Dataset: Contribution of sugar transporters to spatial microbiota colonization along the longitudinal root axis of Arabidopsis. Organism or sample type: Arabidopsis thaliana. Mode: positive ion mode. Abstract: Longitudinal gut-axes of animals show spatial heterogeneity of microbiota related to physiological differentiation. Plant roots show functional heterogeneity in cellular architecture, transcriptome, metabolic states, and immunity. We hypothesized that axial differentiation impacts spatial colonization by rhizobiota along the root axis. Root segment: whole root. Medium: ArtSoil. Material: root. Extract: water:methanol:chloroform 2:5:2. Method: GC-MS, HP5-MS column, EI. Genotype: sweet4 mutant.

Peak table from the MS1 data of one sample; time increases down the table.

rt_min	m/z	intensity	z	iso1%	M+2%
5.10	165.0	1.1e4	-	-	-
5.11	160.0	3.2e3	-	-	-
5.11	191.1	1.4e4	-	-	-
5.11	89.0	8.7e3	-	-	-
5.12	102.0	4.6e3	-	-	-
5.13	66.8	6.6e3	-	-	-
5.13	96.3	4.3e3	-	-	-
5.13	114.0	3.5e3	-	-	-
5.13	142.0	2.3e3	-	-	-
5.13	83.0	2.1e3	-	-	-
5.13	175.0	1.8e3	-	-	-
5.13	166.0	1.5e4	1	13	6
5.13	162.0	1.5e4	-	-	-
5.13	133.0	1.5e4	-	-	-
5.13	138.0	1.5e4	-	-	-
5.13	137.0	1.4e4	-	-	-
5.13	208.0	1.2e4	1	20	9
5.13	99.0	1.2e4	-	-	-
5.13	157.1	1.1e4	-	-	-
5.13	141.0	1.0e4	-	-	-
5.13	81.0	9.1e3	-	-	-
5.13	111.0	7.5e3	-	-	-
5.13	115.0	7.3e3	-	-	-
5.13	121.0	6.4e3	1	16	-
5.13	113.0	4.6e3	-	-	-
5.13	139.0	4.2e3	-	-	-
5.13	159.0	2.8e3	-	-	-
5.13	122.9	2.6e3	-	-	-
5.13	158.0	2.4e3	-	-	-
5.13	96.9	5.6e3	-	-	-
5.13	112.0	2.2e3	-	-	-
5.13	68.0	1.9e3	-	-	-
5.14	237.0	2.0e3	-	-	-
5.15	98.0	4.2e3	-	-	-
5.16	89.0	1.1e4	-	-	-
5.16	159.0	8.4e3	1	21	-
5.19	221.0	2.9e3	1	20	-
5.23	173.1	3.2e3	1	17	-
5.25	133.0	1.6e4	-	-	-
5.25	105.0	6.5e3	-	-	-
5.25	178.1	2.7e3	-	-	-
5.27	85.1	7.2e3	-	-	-
5.30	204.1	1.0e4	1	21	11
5.30	189.0	5.4e3	1	22	-
5.30	159.1	8.8e3	-	-	-
5.31	129.0	2.1e3	-	-	-
5.31	136.0	1.4e4	-	-	-
5.31	90.0	1.2e4	-	-	-
5.31	112.0	5.7e3	-	-	-
5.31	97.0	5.6e3	-	-	-
5.31	198.0	4.6e3	-	-	-
5.31	92.0	4.4e3	-	-	-
5.31	116.0	4.3e3	-	-	-
5.31	145.0	2.3e3	-	-	-
5.31	228.0	1.8e3	-	-	-
5.32	91.0	1.6e4	-	-	-
5.32	160.0	2.5e3	-	-	-
5.32	220.1	6.1e3	-	-	-
5.32	152.0	1.8e3	-	-	-
5.35	123.0	1.2e4	-	-	-
5.35	61.0	8.7e3	-	-	-
5.35	111.0	3.5e3	-	-	-
5.35	102.0	3.4e3	-	-	-
5.35	121.0	2.6e3	-	-	-
5.35	157.0	1.6e4	-	-	-
5.35	119.1	1.6e4	-	-	-
5.35	104.0	1.4e4	-	-	-
5.35	177.1	1.2e4	1	13	7
5.35	125.0	1.1e4	-	-	-
5.35	156.0	1.1e4	-	-	-
5.35	216.1	1.0e4	1	17	8
5.35	96.0	8.2e3	-	-	-
5.35	137.0	8.2e3	1	14	-
5.35	87.0	7.0e3	-	-	-
5.35	105.0	6.9e3	-	-	-
5.35	124.0	5.1e3	-	-	-
5.35	231.0	4.6e3	1	11	-
5.35	181.0	3.0e3	1	20	-
5.35	83.0	2.3e3	-	-	-
5.35	94.9	2.1e3	-	-	-
5.35	117.0	7.0e3	-	-	-
5.36	228.0	1.9e3	-	-	-
5.37	66.9	3.8e3	-	-	-
5.37	150.0	2.9e3	-	-	-
5.39	251.0	3.1e3	1	22	14
5.39	249.0	5.3e3	-	-	-
5.39	193.0	3.6e3	1	20	13
5.39	133.0	1.4e4	-	-	-
5.39	207.0	1.2e4	1	21	15
5.39	205.0	1.1e4	-	-	-
5.39	265.0	1.0e4	1	25	23
5.39	159.1	8.2e3	-	-	-
5.39	206.0	3.1e3	-	-	-
5.39	177.0	2.8e3	-	-	-
5.40	175.0	9.2e3	1	19	-
5.40	262.1	7.3e3	-	-	-
5.40	189.0	5.7e3	-	-	-
5.40	248.9	4.7e3	-	-	-
5.40	139.9	2.9e3	-	-	-
5.40	174.0	2.3e3	-	-	-
5.40	160.0	1.7e4	1	16	7
5.43	216.0	6.0e3	-	-	-
5.43	93.0	4.7e3	-	-	-
5.45	132.0	1.6e4	-	-	-
5.46	158.0	2.2e3	-	-	-
5.47	101.0	6.7e3	-	-	-
5.47	144.0	6.2e3	-	-	-
5.49	112.1	2.4e3	-	-	-
5.50	84.1	7.4e3	-	-	-
5.50	142.2	5.7e3	-	-	-
5.50	98.1	5.0e3	-	-	-
5.50	99.1	6.3e3	-	-	-
5.51	155.0	9.5e3	1	19	6
5.51	81.0	9.1e3	-	-	-
5.51	161.0	2.7e3	-	-	-
5.51	170.0	2.0e3	-	-	-
5.51	235.1	4.4e3	1	27	19
5.53	117.0	8.6e3	-	-	-
5.54	89.0	6.5e3	-	-	-
5.56	128.0	6.5e3	-	-	-
5.61	144.0	2.2e3	-	-	-
5.62	248.9	3.1e3	1	27	-
5.62	265.0	4.2e3	1	20	18
5.62	129.0	2.1e3	-	-	-
5.64	83.1	2.6e3	-	-	-
5.64	82.1	2.1e3	-	-	-
5.65	85.1	1.1e4	-	-	-
5.65	84.1	6.2e3	-	-	-
5.65	98.0	2.8e3	-	-	-
5.65	89.0	7.7e3	-	-	-
5.66	104.0	8.6e3	-	-	-
5.66	119.0	4.7e3	-	-	-
5.66	204.1	2.8e3	-	-	-
5.71	85.1	5.8e3	-	-	-
5.71	99.1	2.7e3	-	-	-
5.71	160.0	2.3e3	-	-	-
5.71	84.0	3.4e3	-	-	-
5.72	137.0	2.7e3	-	-	-
5.73	167.0	4.8e3	-	-	-
5.73	155.0	4.3e3	-	-	-
5.73	163.0	3.9e3	-	-	-
5.73	220.0	3.2e3	-	-	-
5.73	212.0	2.6e3	1	22	12
5.73	274.0	2.5e3	1	17	-
5.74	112.1	4.1e3	-	-	-
5.74	113.1	7.0e3	-	-	-
5.75	129.1	4.4e3	-	-	-
5.76	155.1	2.0e3	-	-	-
5.78	99.1	5.4e3	-	-	-
5.78	98.1	4.6e3	-	-	-
5.78	87.1	4.4e3	-	-	-
5.79	83.0	2.4e3	-	-	-
5.80	116.0	2.5e3	-	-	-
5.81	190.0	4.0e3	-	-	-
5.81	101.0	2.3e3	-	-	-
5.82	251.0	2.9e3	-	-	-
5.82	146.1	5.2e3	-	-	-
5.84	150.0	4.7e3	-	-	-
5.84	151.0	2.4e3	-	-	-
5.85	86.1	9.7e3	-	-	-
5.85	160.1	6.1e3	1	19	-
5.85	117.0	5.3e3	-	-	-
5.85	142.0	3.2e3	-	-	-
5.86	219.1	2.4e3	1	22	-
5.86	129.1	2.1e3	-	-	-
5.87	193.0	2.2e3	1	21	-
5.87	237.0	2.2e3	1	20	18
5.92	197.0	4.0e3	1	21	-
5.92	241.0	3.7e3	1	14	-
5.92	120.0	3.0e3	-	-	-
5.92	92.0	2.3e3	-	-	-
5.93	122.0	1.4e4	1	14	10
5.93	136.0	1.0e4	-	-	-
5.93	97.0	5.7e3	-	-	-
5.93	83.0	3.6e3	-	-	-
5.93	137.0	3.4e3	-	-	-
5.93	93.0	3.1e3	-	-	-
5.93	96.0	2.8e3	-	-	-
5.93	99.0	1.9e3	-	-	-
5.93	138.0	1.9e3	-	-	-
5.93	112.0	3.2e3	-	-	-
5.93	66.9	3.0e3	-	-	-
5.93	98.0	2.7e3	-	-	-
5.93	95.0	2.3e3	-	-	-
5.93	181.0	6.8e3	1	11	-
5.93	138.9	2.1e3	-	-	-
5.95	191.0	1.3e4	1	22	-
5.95	263.0	2.8e3	-	-	-
5.96	279.1	7.3e3	1	29	26
5.96	193.0	5.3e3	1	18	9
5.96	189.0	4.2e3	1	22	-
5.96	247.0	3.9e3	1	26	-
5.96	265.0	3.0e3	1	23	20
5.96	176.9	2.6e3	-	-	-
5.97	154.0	1.2e4	1	20	8
5.98	87.0	4.0e3	-	-	-
5.98	113.0	3.8e3	-	-	-
5.98	171.1	3.6e3	1	14	12
5.98	115.0	3.6e3	-	-	-
6.02	146.1	4.4e3	-	-	-
